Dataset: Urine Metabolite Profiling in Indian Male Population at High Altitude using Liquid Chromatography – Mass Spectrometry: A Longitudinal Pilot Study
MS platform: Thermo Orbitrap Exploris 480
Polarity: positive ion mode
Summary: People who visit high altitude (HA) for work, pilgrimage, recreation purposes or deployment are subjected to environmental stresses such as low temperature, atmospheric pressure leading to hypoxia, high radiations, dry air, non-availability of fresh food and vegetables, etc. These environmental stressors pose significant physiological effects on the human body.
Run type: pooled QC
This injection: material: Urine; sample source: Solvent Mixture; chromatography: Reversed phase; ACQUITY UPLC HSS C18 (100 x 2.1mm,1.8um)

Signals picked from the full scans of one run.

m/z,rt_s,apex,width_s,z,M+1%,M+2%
320.1533,447,1.9e6,7,-,-,-
428.2288,448,1.4e7,6,1,21,-
436.2551,448,1.3e7,9,1,18,-
219.1747,448,1.2e7,6,1,14,-
215.1434,448,1.1e7,5,-,-,-
405.2644,448,9.1e6,4,-,-,-
466.3173,448,7.8e6,5,-,-,-
119.0857,448,7.7e6,6,-,-,-
431.1685,448,7.1e6,5,-,-,-
417.2129,448,6.7e6,6,-,-,-
249.1853,448,5.7e6,10,-,-,-
121.1014,448,3.5e6,6,-,-,-
360.1847,448,3.1e6,3,-,-,-
323.1861,448,3.1e6,12,-,-,-
430.2961,448,2.9e6,5,-,-,-
334.1689,448,2.7e6,4,-,-,-
449.2223,448,2.7e6,5,-,-,-
341.1966,448,2.7e6,11,-,-,-
479.2601,448,2.5e6,9,-,-,-
441.2118,448,2.3e6,25,-,-,-
448.3067,448,2.1e6,4,-,-,-
356.2439,449,1.7e7,4,1,22,-
323.1971,449,1.7e7,6,1,16,-
646.4170,449,9.1e6,5,1,29,-
434.2393,449,8.2e6,20,-,-,-
485.2140,449,7.6e6,4,-,-,-
529.2949,449,7.4e6,5,-,-,-
241.1803,449,6.1e6,6,-,-,-
149.0963,449,4.8e6,4,-,-,-
502.2657,449,4.0e6,6,-,-,-
337.2129,449,3.0e6,4,-,-,-
291.1960,449,2.8e6,11,-,-,-
460.2549,449,2.7e6,13,-,-,-
311.1859,449,2.3e6,19,-,-,-
439.1964,449,2.0e6,27,-,-,-
323.2586,450,9.5e6,4,-,-,-
332.1532,450,9.0e6,5,-,-,-
350.2332,450,8.5e6,7,-,-,-
487.2295,450,7.9e6,6,1,18,-
494.2604,450,7.8e6,5,-,-,-
493.2442,450,7.6e6,4,-,-,-
356.1533,450,7.5e6,5,-,-,-
305.2480,450,6.3e6,4,-,-,-
302.1966,450,5.8e6,4,-,-,-
536.3441,450,4.8e6,7,-,-,-
284.1862,450,4.6e6,4,-,-,-
306.1741,450,4.3e6,5,-,-,-
256.1912,450,4.2e6,5,-,-,-
317.2117,450,3.7e6,7,-,-,-
263.2122,450,3.1e6,4,-,-,-
333.2277,450,2.9e6,4,-,-,-
528.2639,450,2.6e6,5,-,-,-
341.2692,450,2.3e6,9,-,-,-
520.3116,450,2.0e6,7,-,-,-
346.2131,451,1.1e7,3,-,-,-
509.2869,451,5.1e6,4,-,-,-
209.1174,451,5.0e6,4,-,-,-
164.0379,451,4.6e6,5,-,-,-
364.2489,451,4.4e6,7,1,28,-
327.2172,451,3.9e6,11,-,-,-
325.2743,451,3.3e6,7,-,-,-
544.2762,451,2.4e6,4,-,-,-
506.2969,452,1.7e7,10,1,26,-
396.1847,452,4.2e6,4,-,-,-
468.2237,452,3.6e6,4,-,-,-
519.3176,452,2.6e6,7,-,-,-
368.2439,452,2.1e6,6,-,-,-
355.2486,452,2.1e6,26,-,-,-
409.2235,452,2.0e6,13,-,-,-
387.2384,452,2.0e6,33,-,-,-
527.2971,453,1.3e7,5,1,24,-
467.1533,453,1.3e7,5,1,28,-
928.4546,453,1.0e7,3,1,46,-
534.3283,453,9.0e6,5,-,-,-
344.2260,453,6.8e6,5,1,23,-
584.3436,453,3.7e6,5,-,-,-
906.3615,453,3.5e6,3,-,-,-
412.3064,453,2.9e6,5,-,-,-
490.2295,453,2.3e6,5,-,-,-
368.1897,454,7.5e6,4,-,-,-
199.1484,454,6.8e6,4,-,-,-
542.2717,454,6.6e6,4,-,-,-
489.2449,454,5.5e6,5,-,-,-
868.4700,454,5.3e6,4,-,-,-
393.1916,454,5.1e6,4,-,-,-
482.2394,454,4.1e6,4,-,-,-
306.2068,454,2.9e6,4,-,-,-
228.1598,454,2.7e6,4,-,-,-
951.5515,454,2.6e6,4,-,-,-
175.1484,454,2.6e6,12,-,-,-
488.2499,454,2.0e6,9,-,-,-
339.2172,454,1.9e6,42,-,-,-
452.2500,455,1.2e7,6,1,24,-
532.3128,455,7.0e6,6,1,27,-
474.2706,455,6.6e6,8,-,-,-
993.5544,455,4.2e6,4,1,55,-
263.2009,455,4.1e6,5,-,-,-
514.2653,455,3.6e6,5,-,-,-
325.2015,455,3.4e6,19,-,-,-
558.3295,455,3.2e6,4,-,-,-
